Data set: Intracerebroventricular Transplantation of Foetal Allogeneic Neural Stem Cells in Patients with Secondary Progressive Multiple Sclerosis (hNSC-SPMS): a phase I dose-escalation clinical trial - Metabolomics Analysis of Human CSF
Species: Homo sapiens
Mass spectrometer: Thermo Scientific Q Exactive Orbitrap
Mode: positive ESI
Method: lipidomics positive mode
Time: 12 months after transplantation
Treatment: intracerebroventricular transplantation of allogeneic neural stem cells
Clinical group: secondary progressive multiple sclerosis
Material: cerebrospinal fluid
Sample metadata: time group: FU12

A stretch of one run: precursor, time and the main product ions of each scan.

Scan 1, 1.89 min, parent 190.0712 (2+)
[149.0448]=10 | [167.0553]=100 | [169.0346]=25

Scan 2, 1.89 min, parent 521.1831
[59.0613]=100 | [91.0576]=18 | [167.0551]=18 | [169.0516]=4 | [239.0933]=5 | [299.0612]=20 | [300.0603]=6 | [301.0593]=22 | [345.9759]=4 | [346.9730]=7

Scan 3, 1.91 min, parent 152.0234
[50.8298]=63 | [55.4665]=79 | [60.6212]=76 | [73.4484]=86 | [79.5548]=88 | [131.3842]=100 | [134.1236]=95

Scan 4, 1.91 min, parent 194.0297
[55.9848]=39 | [170.0364]=45 | [170.0535]=78 | [171.0142]=74 | [171.0313]=100 | [184.2152]=51

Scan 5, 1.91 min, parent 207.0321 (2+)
[167.0560]=15 | [225.0427]=100 | [227.0215]=18

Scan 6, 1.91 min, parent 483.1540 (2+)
[50.3290]=15 | [53.5337]=16 | [57.9031]=18 | [59.2472]=16 | [59.9392]=18 | [66.4492]=16 | [74.6006]=23 | [88.1804]=17 | [89.0551]=16 | [91.0579]=49 | [148.8602]=22 | [165.2234]=20 | [167.0558]=45 | [223.0630]=73 | [224.0644]=83 | [225.0417]=29 | [225.0613]=100 | [226.0418]=43 | [226.0625]=68 | [227.0401]=38 | [299.0599]=30 | [300.0620]=100 | [301.0580]=96 | [302.0594]=99 | [358.0680]=50

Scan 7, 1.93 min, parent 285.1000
[225.0426]=100 | [225.0618]=46 | [226.0439]=8 | [227.0212]=19 | [227.0405]=82 | [229.0008]=5 | [229.0203]=11 | [268.9785]=6

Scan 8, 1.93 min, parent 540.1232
[57.9359]=8 | [73.0476]=23 | [76.0768]=8 | [91.0578]=100 | [93.0544]=10 | [110.9974]=8 | [120.0877]=9 | [164.9131]=9 | [167.0549]=23 | [223.0640]=34 | [225.0416]=17 | [285.0119]=17 | [286.0104]=14 | [287.0064]=10 | [288.0102]=12 | [299.0634]=14 | [302.0624]=10 | [356.0712]=11 | [357.0698]=14 | [358.0668]=30 | [359.0257]=19 | [400.9858]=11 | [418.9938]=63 | [489.0584]=11

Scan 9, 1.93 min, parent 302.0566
[224.0637]=37 | [225.0441]=11 | [226.0430]=30 | [302.0598]=100

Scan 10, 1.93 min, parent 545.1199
[299.0656]=64 | [405.6939]=62 | [469.0646]=100 | [527.3449]=63

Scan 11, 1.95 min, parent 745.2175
[59.0612]=100 | [228.2232]=21 | [261.0758]=20 | [578.9033]=22 | [730.4124]=21

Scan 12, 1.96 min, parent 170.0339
[81.0708]=30 | [118.9775]=23 | [118.9854]=31 | [126.0913]=100 | [128.1068]=25 | [153.1385]=28 | [170.0349]=56

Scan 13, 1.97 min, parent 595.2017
[59.0613]=100

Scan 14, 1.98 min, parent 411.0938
[50.1860]=54 | [58.8919]=58 | [61.8681]=66 | [63.6911]=70 | [118.7691]=72 | [411.0946]=100

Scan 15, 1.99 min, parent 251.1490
[149.0448]=11 | [167.0554]=100 | [209.1023]=21

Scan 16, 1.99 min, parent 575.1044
[115.9038]=70 | [176.2127]=67 | [297.9474]=79 | [371.7047]=71 | [399.0586]=100

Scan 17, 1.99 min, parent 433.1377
[73.0476]=17 | [91.0580]=100 | [92.0574]=8 | [93.0550]=9 | [145.1551]=7 | [342.9951]=10 | [344.9761]=19 | [346.9731]=16 | [359.0276]=16 | [363.0262]=9

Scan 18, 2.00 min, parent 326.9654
[65.9334]=30 | [65.9421]=29 | [91.9927]=31 | [111.0877]=37 | [225.0426]=100 | [227.0222]=34 | [241.2719]=41 | [262.0342]=38

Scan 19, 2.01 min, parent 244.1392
[101.0084]=9 | [119.0191]=100 | [137.0296]=70 | [142.0349]=64 | [160.0454]=31 | [161.0659]=100 | [179.0763]=85 | [184.0818]=5

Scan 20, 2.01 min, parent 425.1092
[238.8133]=32 | [247.0560]=37 | [254.2027]=31 | [425.1076]=100

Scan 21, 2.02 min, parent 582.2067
[75.9222]=75 | [78.9458]=70 | [93.8773]=80 | [343.9886]=100

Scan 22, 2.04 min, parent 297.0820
[73.0474]=11 | [91.0579]=21 | [225.0431]=15 | [256.2628]=4 | [265.0211]=6 | [266.9982]=17 | [281.0511]=29 | [283.0302]=100

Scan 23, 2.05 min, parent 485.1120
[56.6318]=8 | [58.4115]=9 | [60.3663]=9 | [68.7773]=9 | [92.1549]=11 | [132.7612]=10 | [399.3219]=10 | [485.1133]=100

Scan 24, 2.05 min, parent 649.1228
[60.5899]=63 | [65.9176]=66 | [102.7828]=70 | [142.6888]=68 | [296.4257]=94 | [425.0916]=100

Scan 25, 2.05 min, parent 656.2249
[181.1074]=98 | [234.9983]=88 | [248.8431]=100 | [271.1871]=91 | [450.9694]=98

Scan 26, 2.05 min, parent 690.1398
[91.0580]=86 | [98.0180]=33 | [167.0556]=100 | [281.8739]=41 | [327.6694]=41 | [340.2533]=42 | [534.9706]=90 | [552.9758]=53

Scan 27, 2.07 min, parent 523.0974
[63.0062]=5 | [73.0476]=21 | [91.0579]=100 | [167.0554]=26 | [169.8396]=6 | [223.0642]=6 | [225.0438]=6 | [285.0088]=6 | [299.0627]=7 | [301.0598]=11 | [342.9976]=8 | [344.9761]=11 | [357.0637]=6 | [359.0279]=40 | [418.9946]=15

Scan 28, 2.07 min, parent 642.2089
[100.0501]=65 | [125.1050]=67 | [259.8438]=90 | [381.3513]=84 | [626.6660]=100

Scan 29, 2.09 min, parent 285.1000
[225.0427]=100 | [225.0620]=29 | [227.0211]=18 | [227.0405]=56 | [229.0007]=7 | [268.9782]=8

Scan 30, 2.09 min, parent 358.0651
[73.0475]=26 | [91.0581]=100 | [91.0848]=9 | [92.0571]=24 | [93.0547]=26 | [191.1065]=52 | [286.0095]=14 | [286.1431]=10 | [287.0076]=24 | [288.0064]=39 | [299.0617]=26 | [300.0627]=96 | [358.0669]=37

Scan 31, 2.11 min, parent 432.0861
[57.0708]=28 | [91.0578]=100 | [154.0744]=24 | [288.7741]=31 | [362.0288]=34

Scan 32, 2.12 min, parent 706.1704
[52.8940]=74 | [63.1669]=77 | [75.2727]=82 | [88.5434]=82 | [97.5248]=82 | [101.7816]=100 | [111.0330]=91 | [123.9391]=96 | [259.3609]=88

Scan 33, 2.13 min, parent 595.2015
[59.0613]=100

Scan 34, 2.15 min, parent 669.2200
[59.0613]=100

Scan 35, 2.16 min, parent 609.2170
[59.0613]=100 | [157.8028]=32 | [393.8891]=30 | [532.5414]=39 | [575.5914]=34

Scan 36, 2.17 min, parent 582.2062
[51.7024]=48 | [57.1632]=42 | [58.2736]=43 | [62.9826]=100 | [65.1281]=55 | [67.3211]=44 | [71.5529]=50 | [72.4470]=51 | [79.5802]=46 | [82.7102]=63 | [123.3716]=52 | [130.1368]=49 | [152.8674]=55

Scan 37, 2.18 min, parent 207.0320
[119.1433]=98 | [119.8366]=85 | [143.0363]=92 | [162.9887]=100

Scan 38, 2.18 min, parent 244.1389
[101.0091]=10 | [119.0192]=100 | [137.0296]=70 | [142.0350]=67 | [160.0453]=36 | [161.0659]=95 | [179.0764]=80 | [228.0414]=10

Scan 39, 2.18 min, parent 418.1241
[50.0086]=17 | [73.0477]=22 | [91.0579]=60 | [91.9929]=19 | [117.0541]=20 | [120.9199]=24 | [171.1460]=22 | [191.1065]=65 | [209.1165]=42 | [287.0095]=35 | [288.0102]=35 | [358.0698]=100

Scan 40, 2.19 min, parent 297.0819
[73.0476]=7 | [91.0580]=22 | [225.0427]=16 | [237.0794]=6 | [256.2624]=7 | [265.0188]=5 | [266.9981]=17 | [281.0508]=33 | [283.0301]=100

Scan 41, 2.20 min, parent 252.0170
[71.9351]=39 | [78.9672]=42 | [84.0314]=45 | [168.0559]=100 | [229.0004]=86 | [247.0115]=76

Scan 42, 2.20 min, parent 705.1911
[62.9462]=68 | [105.1147]=76 | [162.9782]=78 | [447.3302]=100

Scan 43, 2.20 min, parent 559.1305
[91.0578]=6 | [93.0549]=3 | [303.0604]=3 | [358.0684]=6 | [424.4436]=2 | [480.8237]=2 | [543.0856]=4 | [559.1307]=100

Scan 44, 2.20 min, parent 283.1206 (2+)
[223.0634]=61 | [225.0426]=100 | [227.0219]=11 | [301.0587]=5

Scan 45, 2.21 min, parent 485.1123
[107.1049]=56 | [127.0015]=48 | [171.8452]=52 | [178.1470]=52 | [209.0768]=57 | [485.1172]=100

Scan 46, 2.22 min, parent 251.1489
[75.0451]=5 | [135.0803]=8 | [149.0449]=17 | [167.0553]=100 | [209.1024]=27

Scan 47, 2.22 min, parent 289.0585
[93.8704]=48 | [195.0479]=57 | [229.0005]=100 | [239.2849]=59 | [247.0103]=71

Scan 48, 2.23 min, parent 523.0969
[73.0474]=16 | [91.0579]=100 | [149.0453]=6 | [167.0552]=36 | [225.0422]=5 | [285.0113]=5 | [299.0613]=9 | [301.0586]=9 | [342.9964]=6 | [344.9763]=17 | [359.0276]=46 | [418.9958]=27

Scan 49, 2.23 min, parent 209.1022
[135.0804]=30 | [149.0234]=36 | [149.0439]=9 | [167.0554]=100 | [169.0345]=4 | [209.1000]=6

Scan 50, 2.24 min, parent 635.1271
[66.9534]=30 | [84.0249]=34 | [193.8255]=38 | [270.2077]=45 | [635.1329]=100

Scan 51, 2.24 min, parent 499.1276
[53.0106]=30 | [55.9481]=32 | [69.0392]=34 | [77.9162]=32 | [110.9170]=34 | [222.7901]=37 | [464.1331]=40 | [499.1305]=100
